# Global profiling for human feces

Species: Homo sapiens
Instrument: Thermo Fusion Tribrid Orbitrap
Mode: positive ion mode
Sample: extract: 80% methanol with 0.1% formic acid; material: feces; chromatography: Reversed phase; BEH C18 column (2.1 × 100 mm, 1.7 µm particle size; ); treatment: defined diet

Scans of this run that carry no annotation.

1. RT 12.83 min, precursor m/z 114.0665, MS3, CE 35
# above 25% of base peak
92.1469 / 56.2254

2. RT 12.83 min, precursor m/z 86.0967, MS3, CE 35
# above 25% of base peak
82.3600 / 81.7793 / 77.2147 / 73.4783 / 72.9818 / 71.7180 / 70.6399 / 64.8728 / 63.0433 / 58.5279 / 56.8921 / 55.2454 / 54.7456 / 52.4401 / 52.2880 / 50.1147

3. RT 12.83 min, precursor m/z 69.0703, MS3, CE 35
# above 25% of base peak
67.0369 / 66.5007 / 62.7998 / 62.0094 / 60.6370 / 57.9542 / 57.2483 / 56.0548 / 55.9628 / 55.2039

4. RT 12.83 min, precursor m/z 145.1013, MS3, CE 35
# above 25% of base peak
145.1018 / 130.0772 / 117.0706 / 105.0693 / 105.0347 / 66.7363 / 63.6235 / 50.0861

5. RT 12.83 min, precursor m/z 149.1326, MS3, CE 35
# above 25% of base peak
93.0709 / 55.9311

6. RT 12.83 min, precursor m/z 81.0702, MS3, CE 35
# above 25% of base peak
74.0965 / 73.3038 / 72.0615 / 71.7597 / 70.4133 / 68.2870 / 67.8310 / 67.5746 / 65.8595 / 65.1274 / 63.5930 / 60.9608 / 60.4590 / 60.0693 / 58.2805 / 54.6533 / 53.2984 / 53.2930 / 52.6742 / 50.5175

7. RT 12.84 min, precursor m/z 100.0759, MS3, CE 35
# above 25% of base peak
100.0762
# 5-25%
88.8236

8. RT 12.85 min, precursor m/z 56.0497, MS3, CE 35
# above 25% of base peak
51.7212 / 51.7132 / 51.0167 / 50.4726

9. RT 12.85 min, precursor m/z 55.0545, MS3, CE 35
# above 25% of base peak
54.7278

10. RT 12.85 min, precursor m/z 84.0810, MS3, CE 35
# above 25% of base peak
84.0809 / 82.5002 / 80.5461 / 77.5152 / 77.0199 / 70.5658 / 69.1450 / 67.2639 / 67.1248 / 65.2646 / 61.0917 / 58.0188 / 55.5773 / 54.9163 / 52.8049 / 52.7383 / 52.6441 / 51.8482 / 50.8576

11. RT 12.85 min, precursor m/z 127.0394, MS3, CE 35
# above 25% of base peak
127.0393
# 5-25%
79.8008

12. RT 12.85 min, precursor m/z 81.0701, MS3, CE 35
# above 25% of base peak
79.0198 / 66.3445 / 63.7187

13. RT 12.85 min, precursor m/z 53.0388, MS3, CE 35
# above 25% of base peak
52.1690

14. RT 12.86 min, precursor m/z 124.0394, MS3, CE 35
# above 25% of base peak
124.0396 / 80.0497 / 78.0344
# 5-25%
96.0448

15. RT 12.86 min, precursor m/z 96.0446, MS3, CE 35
# above 25% of base peak
96.0448
# 5-25%
78.0343 / 68.0497

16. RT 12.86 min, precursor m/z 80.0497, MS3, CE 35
# above 25% of base peak
80.0497
# 5-25%
53.0388

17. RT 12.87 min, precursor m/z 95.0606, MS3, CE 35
# above 25% of base peak
95.0601 / 68.0499 / 54.0341
# 5-25%
63.5892

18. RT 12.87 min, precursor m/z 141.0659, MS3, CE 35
# above 25% of base peak
139.2693 / 132.8359 / 96.0688

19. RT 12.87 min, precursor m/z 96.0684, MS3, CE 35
# above 25% of base peak
68.0497 / 54.0347

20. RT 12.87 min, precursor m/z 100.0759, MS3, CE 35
# above 25% of base peak
100.0758 / 56.0498
# 5-25%
87.9322 / 82.0658

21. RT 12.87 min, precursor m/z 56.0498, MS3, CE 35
# above 25% of base peak
52.1891 / 51.7787 / 50.7104

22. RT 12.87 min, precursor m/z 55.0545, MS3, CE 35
# above 25% of base peak
51.3108

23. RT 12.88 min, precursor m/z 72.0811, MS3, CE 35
# above 25% of base peak
72.0808 / 57.0576 / 56.0498 / 55.0543
# 5-25%
55.3097

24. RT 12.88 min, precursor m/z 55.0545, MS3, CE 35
# above 25% of base peak
53.3142 / 53.2125 / 51.2860 / 50.1788

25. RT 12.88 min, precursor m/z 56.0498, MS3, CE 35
# above 25% of base peak
53.3939 / 51.8724

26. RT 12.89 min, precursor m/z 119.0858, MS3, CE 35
# above 25% of base peak
119.0866 / 91.0543

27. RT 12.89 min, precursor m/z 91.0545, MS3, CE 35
# above 25% of base peak
91.0544 / 65.0391 / 63.3625

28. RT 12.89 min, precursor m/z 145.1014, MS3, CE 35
# above 25% of base peak
145.1019 / 105.0699 / 94.1226 / 70.1072

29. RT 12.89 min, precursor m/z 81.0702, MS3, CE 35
# above 25% of base peak
65.2002 / 63.9305

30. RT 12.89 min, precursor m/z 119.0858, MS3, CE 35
# above 25% of base peak
69.0085 / 58.2203 / 52.5305
